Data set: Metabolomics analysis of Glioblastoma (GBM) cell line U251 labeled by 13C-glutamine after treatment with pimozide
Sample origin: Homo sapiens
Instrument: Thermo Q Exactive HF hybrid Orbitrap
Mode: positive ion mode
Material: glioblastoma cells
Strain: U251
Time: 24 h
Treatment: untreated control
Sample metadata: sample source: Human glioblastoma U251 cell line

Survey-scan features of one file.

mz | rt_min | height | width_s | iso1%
415.193 | 12.49 | 2.8e5 | 13 | -
149.023 | 12.49 | 2.6e5 | 10 | -
823.592 | 12.49 | 2.5e5 | 4 | -
431.188 | 12.49 | 2.2e5 | 2 | 26
343.171 | 12.49 | 2.2e5 | 25 | -
392.227 | 12.49 | 1.9e5 | 11 | -
348.200 | 12.49 | 1.8e5 | 10 | -
288.179 | 12.49 | 1.6e5 | 10 | -
364.195 | 12.49 | 1.5e5 | 7 | -
378.209 | 12.49 | 1.4e5 | 9 | -
213.111 | 12.49 | 1.5e5 | 29 | -
115.075 | 12.50 | 3.8e5 | 26 | -
396.222 | 12.50 | 2.1e5 | 6 | -
489.232 | 12.50 | 1.9e5 | 8 | 29
111.080 | 12.50 | 4.9e5 | 20 | -
172.133 | 12.50 | 3.7e5 | 20 | -
306.190 | 12.50 | 3.0e5 | 11 | -
109.065 | 12.50 | 2.8e5 | 63 | -
153.091 | 12.50 | 2.8e5 | 44 | -
109.101 | 12.50 | 2.6e5 | 17 | -
274.273 | 12.50 | 2.1e5 | 3 | -
381.223 | 12.50 | 1.7e5 | 19 | -
165.090 | 12.50 | 1.6e5 | 11 | -
447.160 | 12.50 | 1.6e5 | 5 | -
339.140 | 12.50 | 1.6e5 | 16 | -
408.221 | 12.50 | 1.4e5 | 8 | -
391.283 | 12.50 | 6.6e5 | 7 | -
336.201 | 12.50 | 5.5e5 | 8 | -
357.151 | 12.50 | 5.2e5 | 10 | 18
262.164 | 12.50 | 5.0e5 | 13 | 16
285.130 | 12.50 | 4.8e5 | 19 | 15
341.156 | 12.50 | 3.9e5 | 25 | -
324.201 | 12.50 | 3.5e5 | 6 | -
101.059 | 12.50 | 3.2e5 | 13 | -
269.136 | 12.50 | 3.2e5 | 27 | -
139.075 | 12.50 | 2.8e5 | 98 | -
171.101 | 12.50 | 2.8e5 | 79 | -
304.175 | 12.50 | 2.6e5 | 28 | -
188.128 | 12.50 | 2.5e5 | 19 | -
426.233 | 12.50 | 2.3e5 | 4 | -
157.086 | 12.50 | 2.3e5 | 87 | -
366.210 | 12.50 | 2.2e5 | 9 | 30
338.217 | 12.50 | 2.0e5 | 17 | -
428.248 | 12.50 | 1.9e5 | 5 | -
823.425 | 12.50 | 1.8e5 | 3 | -
371.167 | 12.50 | 1.8e5 | 14 | -
393.223 | 12.50 | 1.8e5 | 17 | -
245.138 | 12.50 | 1.6e5 | 10 | -
131.070 | 12.50 | 1.6e5 | 15 | -
417.209 | 12.50 | 1.5e5 | 8 | -
299.146 | 12.50 | 1.4e5 | 13 | -
290.159 | 12.51 | 4.1e5 | 13 | -
292.175 | 12.51 | 3.6e5 | 11 | 21
227.127 | 12.51 | 2.8e5 | 38 | -
274.164 | 12.51 | 2.6e5 | 20 | -
155.106 | 12.51 | 2.4e5 | 76 | -
786.097 | 12.51 | 2.0e5 | 2 | -
488.269 | 12.51 | 1.7e5 | 3 | 30
350.216 | 12.51 | 1.5e5 | 15 | -
241.143 | 12.51 | 1.5e5 | 8 | -
127.075 | 12.51 | 1.5e5 | 27 | -
375.140 | 12.51 | 1.4e5 | 9 | -
509.198 | 12.51 | 1.4e5 | 4 | -
197.117 | 12.51 | 1.4e5 | 50 | -
278.159 | 12.51 | 5.5e5 | 7 | -
477.231 | 12.51 | 2.8e5 | 6 | 26
181.122 | 12.51 | 1.9e5 | 12 | -
97.065 | 12.51 | 7.9e5 | 70 | -
361.125 | 12.51 | 5.2e5 | 11 | 18
183.101 | 12.51 | 5.0e5 | 61 | -
419.192 | 12.51 | 4.9e5 | 5 | 23
99.044 | 12.51 | 4.4e5 | 23 | -
359.167 | 12.51 | 3.7e5 | 10 | 17
354.211 | 12.51 | 3.3e5 | 7 | 22
414.233 | 12.51 | 3.1e5 | 5 | 24
371.314 | 12.51 | 2.6e5 | 3 | -
297.130 | 12.51 | 2.5e5 | 29 | -
431.192 | 12.51 | 2.5e5 | 6 | -
137.096 | 12.51 | 2.3e5 | 35 | -
398.237 | 12.51 | 2.2e5 | 6 | -
433.207 | 12.51 | 1.9e5 | 6 | -
295.114 | 12.51 | 1.8e5 | 19 | -
392.287 | 12.51 | 1.7e5 | 6 | -
345.151 | 12.51 | 1.0e6 | 9 | 18
329.156 | 12.51 | 8.4e5 | 26 | 16
169.086 | 12.51 | 8.4e5 | 117 | -
352.195 | 12.51 | 5.0e5 | 6 | -
403.194 | 12.51 | 5.0e5 | 10 | 22
283.115 | 12.51 | 4.9e5 | 16 | -
340.195 | 12.51 | 4.4e5 | 5 | -
441.296 | 12.51 | 4.0e5 | 5 | 32
435.161 | 12.51 | 3.0e5 | 6 | 20
373.124 | 12.51 | 2.9e5 | 9 | 21
327.140 | 12.51 | 2.7e5 | 24 | -
477.367 | 12.51 | 2.5e5 | 5 | 39
823.759 | 12.51 | 2.3e5 | 4 | -
785.762 | 12.51 | 1.7e5 | 2 | -
253.141 | 12.51 | 1.4e5 | 17 | -
248.149 | 12.52 | 2.5e5 | 13 | -
266.159 | 12.52 | 2.6e5 | 6 | -
457.270 | 12.52 | 1.8e5 | 5 | -
493.224 | 12.52 | 1.8e5 | 4 | -
280.175 | 12.52 | 2.6e5 | 10 | 22
287.146 | 12.52 | 1.9e5 | 28 | -
294.190 | 12.53 | 1.5e5 | 6 | -
170.117 | 12.53 | 2.0e5 | 44 | -
271.115 | 12.53 | 9.1e5 | 16 | -
210.110 | 12.54 | 2.2e5 | 29 | -
303.141 | 12.55 | 1.9e5 | 9 | -
255.120 | 12.55 | 1.5e5 | 40 | -
239.125 | 12.55 | 4.0e5 | 6 | -
210.170 | 12.55 | 8.4e5 | 11 | -
721.503 | 12.55 | 7.1e5 | 6 | 49
682.483 | 12.55 | 1.8e5 | 6 | -
117.091 | 12.55 | 2.6e5 | 11 | -
144.982 | 12.56 | 2.7e5 | 17 | -
686.435 | 12.57 | 1.6e5 | 6 | -
663.451 | 12.58 | 7.9e5 | 7 | 46
685.431 | 12.58 | 3.0e5 | 7 | -
694.491 | 12.59 | 1.8e5 | 7 | 57
377.144 | 12.60 | 1.5e5 | 3 | -
271.079 | 12.61 | 1.5e5 | 4 | -
131.162 | 12.61 | 3.1e5 | 15 | -
272.185 | 12.63 | 2.9e5 | 5 | -
194.146 | 12.64 | 2.7e5 | 11 | 12
276.180 | 12.67 | 1.9e5 | 21 | -
234.133 | 12.68 | 1.7e5 | 21 | -
267.120 | 12.70 | 3.9e5 | 31 | -
284.109 | 12.71 | 1.7e5 | 3 | -
268.175 | 12.73 | 7.3e5 | 4 | 14
209.078 | 12.79 | 3.7e5 | 4 | 9
328.196 | 12.80 | 6.6e5 | 3 | 16
282.191 | 12.81 | 1.1e6 | 4 | 15
254.102 | 12.86 | 3.2e5 | 3 | -
298.186 | 12.87 | 5.5e5 | 3 | 16
276.084 | 12.87 | 2.5e5 | 3 | -
223.094 | 12.88 | 1.7e5 | 19 | -
197.001 | 12.88 | 1.4e5 | 52 | -
232.154 | 12.89 | 2.3e5 | 16 | -
239.089 | 12.90 | 2.5e5 | 5 | -
155.974 | 12.91 | 3.1e5 | 56 | -
432.279 | 12.96 | 1.1e6 | 3 | 22
125.096 | 12.97 | 1.5e5 | 14 | -
184.169 | 13.02 | 3.0e5 | 8 | 13
182.154 | 13.02 | 1.6e5 | 16 | 12
186.149 | 13.04 | 1.4e5 | 9 | -
276.180 | 13.06 | 2.0e5 | 7 | -
245.138 | 13.07 | 1.7e5 | 6 | -
262.164 | 13.08 | 2.9e5 | 6 | -
340.258 | 13.08 | 4.8e5 | 3 | 22
267.120 | 13.08 | 4.9e5 | 6 | 14
199.094 | 13.15 | 2.1e5 | 16 | -
268.139 | 13.19 | 1.5e5 | 5 | -
211.095 | 13.19 | 2.7e5 | 27 | -
304.175 | 13.22 | 2.2e5 | 10 | -
295.114 | 13.22 | 4.2e5 | 7 | -
290.159 | 13.24 | 4.1e5 | 8 | -
256.154 | 13.26 | 1.7e5 | 3 | -
187.096 | 13.26 | 1.4e5 | 5 | -
209.078 | 13.27 | 3.4e5 | 5 | -
124.112 | 13.27 | 7.8e5 | 3 | -
153.091 | 13.27 | 5.5e5 | 4 | -
219.170 | 13.27 | 4.7e5 | 3 | -
107.085 | 13.27 | 3.3e5 | 4 | 10
74.096 | 13.27 | 2.7e5 | 25 | -
135.080 | 13.27 | 1.9e5 | 4 | 7
226.084 | 13.27 | 5.1e5 | 3 | -
152.107 | 13.27 | 2.9e5 | 3 | 11
125.096 | 13.28 | 3.9e5 | 4 | 10
397.230 | 13.28 | 2.8e5 | 2 | -
204.123 | 13.28 | 2.4e5 | 5 | 12
224.074 | 13.28 | 2.3e5 | 4 | -
216.122 | 13.28 | 1.4e5 | 16 | -
253.141 | 13.31 | 4.7e5 | 5 | -
155.106 | 13.32 | 2.3e5 | 7 | 13
372.222 | 13.33 | 2.4e5 | 3 | 19
476.306 | 13.35 | 8.3e5 | 3 | 21
223.094 | 13.35 | 2.1e5 | 5 | 13
312.201 | 13.37 | 5.3e5 | 3 | 15
269.136 | 13.37 | 2.7e5 | 7 | -
239.089 | 13.38 | 1.7e5 | 4 | -
199.130 | 13.39 | 3.0e5 | 6 | -
233.149 | 13.41 | 3.1e5 | 9 | -
255.132 | 13.42 | 3.4e5 | 9 | -
213.112 | 13.43 | 3.8e5 | 16 | -
123.117 | 13.43 | 1.6e5 | 10 | 12
215.138 | 13.43 | 7.5e5 | 9 | 10
342.211 | 13.43 | 2.7e5 | 3 | 17
80.948 | 13.52 | 2.2e5 | 49 | -
185.117 | 13.53 | 1.9e5 | 4 | 9
326.216 | 13.54 | 1.9e5 | 3 | 18
340.195 | 13.58 | 4.6e5 | 3 | 17
260.149 | 13.62 | 3.0e5 | 26 | 14
271.115 | 13.62 | 4.7e5 | 9 | 12
170.096 | 13.65 | 1.9e5 | 9 | -
290.159 | 13.67 | 2.7e5 | 5 | 15
295.114 | 13.67 | 1.9e5 | 5 | 16
313.161 | 13.67 | 1.6e5 | 4 | 15
283.115 | 13.67 | 2.5e5 | 14 | 15
278.159 | 13.67 | 1.8e5 | 14 | -
520.332 | 13.69 | 5.7e5 | 3 | 26
276.126 | 13.69 | 2.0e5 | 2 | 14
139.075 | 13.76 | 3.0e5 | 16 | -
263.084 | 13.77 | 6.8e5 | 9 | 15
495.390 | 13.83 | 1.5e5 | 2 | 31
172.133 | 13.83 | 4.1e5 | 15 | -
209.117 | 13.83 | 2.1e5 | 7 | -
74.060 | 13.84 | 2.9e5 | 84 | -
283.151 | 13.85 | 1.9e5 | 6 | -
241.068 | 13.87 | 1.5e5 | 3 | 10
241.143 | 13.87 | 1.8e5 | 4 | -
457.138 | 13.91 | 7.4e5 | 3 | 23
462.155 | 13.91 | 1.8e5 | 3 | 19
479.120 | 13.91 | 1.5e5 | 3 | -
290.196 | 13.93 | 1.6e5 | 3 | 17
288.180 | 13.97 | 2.8e5 | 4 | 15
313.161 | 14.00 | 2.2e5 | 5 | 16
564.357 | 14.00 | 3.9e5 | 3 | 28
283.151 | 14.00 | 1.8e5 | 5 | 15
283.115 | 14.01 | 2.6e5 | 6 | 15
278.159 | 14.02 | 2.2e5 | 6 | -
479.120 | 14.02 | 1.6e5 | 3 | -
457.138 | 14.03 | 7.0e5 | 3 | 21
155.085 | 14.03 | 1.6e5 | 7 | -
462.155 | 14.03 | 1.7e5 | 3 | -
114.066 | 14.03 | 1.6e5 | 244 | -
341.156 | 14.05 | 1.7e5 | 8 | -
188.128 | 14.08 | 4.9e5 | 27 | -
74.060 | 14.09 | 2.8e5 | 5 | -
237.148 | 14.10 | 3.4e5 | 5 | 14
271.115 | 14.10 | 5.6e5 | 6 | -
184.105 | 14.11 | 1.7e5 | 11 | -
171.101 | 14.11 | 5.1e5 | 26 | -
153.091 | 14.11 | 4.1e5 | 26 | -
125.096 | 14.11 | 1.8e5 | 24 | -
111.080 | 14.11 | 7.2e5 | 24 | -
208.133 | 14.12 | 1.5e5 | 5 | -
200.128 | 14.12 | 5.1e5 | 12 | 12
260.185 | 14.13 | 1.5e5 | 3 | 19
453.343 | 14.14 | 6.3e5 | 3 | 27
166.094 | 14.15 | 2.1e5 | 11 | 7
230.138 | 14.16 | 2.1e5 | 12 | -
121.101 | 14.16 | 4.3e5 | 11 | -
244.154 | 14.17 | 1.6e5 | 9 | -
95.085 | 14.18 | 4.1e5 | 12 | -
232.154 | 14.20 | 3.0e5 | 5 | 11
237.110 | 14.21 | 2.1e5 | 5 | 13
295.151 | 14.22 | 3.3e5 | 4 | 16
69.070 | 14.25 | 2.1e5 | 4 | -
213.146 | 14.25 | 4.7e5 | 4 | 6
163.111 | 14.26 | 1.6e5 | 5 | -
288.180 | 14.29 | 2.0e5 | 4 | 15
608.385 | 14.29 | 2.7e5 | 3 | 30
74.060 | 14.31 | 2.8e5 | 11 | -
205.108 | 14.34 | 2.5e5 | 3 | 5
107.049 | 14.42 | 1.4e5 | 4 | -
223.132 | 14.43 | 1.5e5 | 4 | -
249.169 | 14.46 | 2.0e5 | 10 | 14
109.101 | 14.50 | 4.4e5 | 5 | 10
335.222 | 14.55 | 1.9e5 | 3 | 33
652.409 | 14.55 | 1.7e5 | 3 | 38
179.063 | 14.56 | 4.4e5 | 8 | -
167.106 | 14.56 | 4.8e5 | 8 | -
288.180 | 14.56 | 2.5e5 | 10 | 14
185.117 | 14.56 | 2.2e5 | 8 | 10
202.143 | 14.57 | 4.3e5 | 7 | 11
80.948 | 14.57 | 2.8e5 | 70 | -
69.045 | 14.57 | 3.0e5 | 113 | -
295.151 | 14.58 | 1.7e5 | 14 | 15
142.122 | 14.60 | 1.6e5 | 16 | -
272.149 | 14.60 | 4.4e5 | 7 | -
260.149 | 14.60 | 2.2e5 | 9 | -
74.096 | 14.61 | 2.7e5 | 80 | -
268.211 | 14.61 | 1.9e5 | 7 | -
234.133 | 14.62 | 8.8e5 | 4 | 11
258.169 | 14.62 | 1.8e5 | 6 | 15
173.080 | 14.62 | 3.0e5 | 4 | -
280.151 | 14.62 | 1.5e5 | 5 | 15
239.089 | 14.62 | 8.3e5 | 4 | 11
273.167 | 14.63 | 4.9e5 | 9 | -
285.130 | 14.63 | 2.6e5 | 5 | -
225.110 | 14.63 | 1.9e5 | 7 | 12
230.117 | 14.66 | 1.5e5 | 5 | -
211.132 | 14.67 | 7.6e5 | 9 | 14
313.161 | 14.67 | 2.1e5 | 5 | -
377.232 | 14.67 | 2.8e5 | 2 | 39
246.169 | 14.68 | 7.1e5 | 9 | 14
229.143 | 14.68 | 3.4e5 | 8 | -
251.126 | 14.68 | 2.4e5 | 9 | -
147.117 | 14.68 | 1.6e5 | 9 | -
271.115 | 14.72 | 5.3e5 | 6 | 12
249.144 | 14.74 | 2.4e5 | 8 | -
80.948 | 14.76 | 2.7e5 | 26 | -
272.149 | 14.79 | 4.9e5 | 6 | 15
202.143 | 14.79 | 3.9e5 | 4 | 13
221.138 | 14.79 | 3.4e5 | 5 | -
238.164 | 14.79 | 2.7e5 | 5 | -
224.126 | 14.79 | 6.2e5 | 5 | -
357.235 | 14.79 | 5.6e5 | 3 | 35
184.133 | 14.79 | 5.3e5 | 3 | 11
166.086 | 14.80 | 2.1e5 | 10 | -
173.071 | 14.82 | 2.8e5 | 4 | 13
477.379 | 14.84 | 1.9e5 | 2 | 33
245.138 | 14.87 | 1.6e5 | 4 | -
246.169 | 14.87 | 2.8e5 | 6 | -
285.130 | 14.87 | 4.9e5 | 4 | 14
262.164 | 14.88 | 2.1e5 | 5 | 13
218.138 | 14.89 | 2.7e5 | 7 | 12
139.075 | 14.90 | 2.7e5 | 8 | -
199.096 | 14.90 | 1.9e5 | 8 | 12
399.245 | 14.91 | 3.4e5 | 3 | 41
575.284 | 14.92 | 6.4e5 | 3 | 30
592.311 | 14.92 | 2.4e5 | 3 | 31
223.094 | 14.95 | 2.6e5 | 7 | 13
201.112 | 14.95 | 1.4e5 | 5 | -
329.156 | 14.99 | 4.6e5 | 9 | 15
324.201 | 14.99 | 1.6e5 | 4 | 19
286.164 | 15.00 | 2.6e5 | 7 | -
167.106 | 15.01 | 3.8e5 | 14 | 12
61.028 | 15.01 | 2.8e5 | 11 | -
125.096 | 15.01 | 1.9e5 | 13 | 10
379.248 | 15.02 | 7.7e5 | 3 | 40
269.137 | 15.04 | 3.9e5 | 6 | 15
223.130 | 15.11 | 2.2e5 | 5 | -
421.259 | 15.12 | 3.4e5 | 3 | 43
227.127 | 15.14 | 2.4e5 | 6 | 10
355.062 | 15.16 | 3.1e5 | 8 | 22
80.948 | 15.17 | 2.5e5 | 4 | -
185.115 | 15.19 | 7.1e5 | 5 | 8
288.180 | 15.20 | 2.2e5 | 6 | 16
107.070 | 15.20 | 5.7e5 | 5 | -
89.060 | 15.20 | 2.6e5 | 5 | -
279.120 | 15.20 | 3.8e5 | 5 | -
69.045 | 15.21 | 2.6e5 | 1 | -
80.948 | 15.21 | 2.3e5 | 199 | -
313.161 | 15.22 | 2.7e5 | 5 | -
401.261 | 15.23 | 5.8e5 | 2 | 41
261.073 | 15.27 | 2.2e5 | 5 | 15
294.022 | 15.27 | 4.0e5 | 4 | 14
272.040 | 15.28 | 6.2e5 | 4 | -
714.554 | 15.30 | 2.1e5 | 4 | 80
345.151 | 15.30 | 3.9e5 | 7 | 17
779.694 | 15.30 | 3.6e5 | 4 | -
857.562 | 15.30 | 3.0e5 | 3 | -
714.637 | 15.30 | 2.1e5 | 4 | -
779.876 | 15.30 | 1.8e5 | 4 | -
857.161 | 15.30 | 1.7e5 | 4 | 118
779.421 | 15.31 | 3.2e5 | 5 | -
779.967 | 15.31 | 1.4e5 | 2 | -
769.144 | 15.31 | 1.6e5 | 3 | -
242.138 | 15.31 | 1.5e5 | 13 | -
779.602 | 15.31 | 4.5e5 | 4 | -
779.512 | 15.31 | 4.3e5 | 4 | -
443.271 | 15.31 | 2.7e5 | 2 | 40
857.462 | 15.31 | 2.9e5 | 4 | -
857.361 | 15.31 | 2.9e5 | 5 | -
779.330 | 15.31 | 2.4e5 | 3 | -
857.261 | 15.31 | 2.3e5 | 5 | -
248.112 | 15.31 | 1.6e5 | 5 | -
779.785 | 15.31 | 2.9e5 | 4 | -
769.235 | 15.31 | 1.6e5 | 4 | -
241.068 | 15.32 | 9.7e5 | 4 | 10
257.042 | 15.32 | 2.7e5 | 4 | -
714.804 | 15.32 | 1.9e5 | 4 | -
219.086 | 15.32 | 1.9e5 | 4 | -
857.763 | 15.32 | 1.6e5 | 4 | -
714.721 | 15.32 | 1.8e5 | 4 | -
243.087 | 15.33 | 3.2e5 | 3 | 14
219.137 | 15.33 | 2.9e5 | 3 | -
265.069 | 15.33 | 2.9e5 | 3 | 15
197.117 | 15.36 | 1.4e5 | 5 | -
244.154 | 15.36 | 5.3e5 | 12 | 13
540.303 | 15.39 | 5.1e5 | 2 | 66
256.154 | 15.39 | 1.9e5 | 5 | 13
423.274 | 15.41 | 3.1e5 | 2 | 43
465.285 | 15.47 | 1.8e5 | 3 | 49
329.156 | 15.55 | 4.7e5 | 6 | 17
445.287 | 15.55 | 1.8e5 | 2 | 50
195.099 | 15.56 | 5.2e5 | 4 | 10
101.060 | 15.58 | 8.0e5 | 8 | -
257.136 | 15.58 | 3.3e5 | 7 | -
252.180 | 15.59 | 5.1e5 | 8 | 13
236.157 | 15.59 | 1.5e5 | 7 | -
487.298 | 15.59 | 1.8e5 | 2 | 39
280.151 | 15.59 | 4.3e5 | 2 | 14
240.159 | 15.59 | 1.5e5 | 2 | -
246.170 | 15.60 | 9.7e5 | 8 | -
258.169 | 15.60 | 4.1e5 | 2 | 16
251.125 | 15.60 | 6.3e5 | 9 | -
229.143 | 15.60 | 3.1e5 | 10 | -
193.122 | 15.60 | 1.4e5 | 9 | -
267.120 | 15.63 | 2.4e5 | 10 | -
262.164 | 15.64 | 3.2e5 | 6 | 14
169.086 | 15.67 | 3.8e5 | 10 | 10
239.127 | 15.68 | 3.8e5 | 5 | 14
181.086 | 15.68 | 2.7e5 | 4 | -
211.096 | 15.68 | 2.6e5 | 6 | 13
109.065 | 15.68 | 1.8e5 | 7 | -
256.154 | 15.69 | 3.9e5 | 4 | 14
229.107 | 15.69 | 3.8e5 | 5 | -
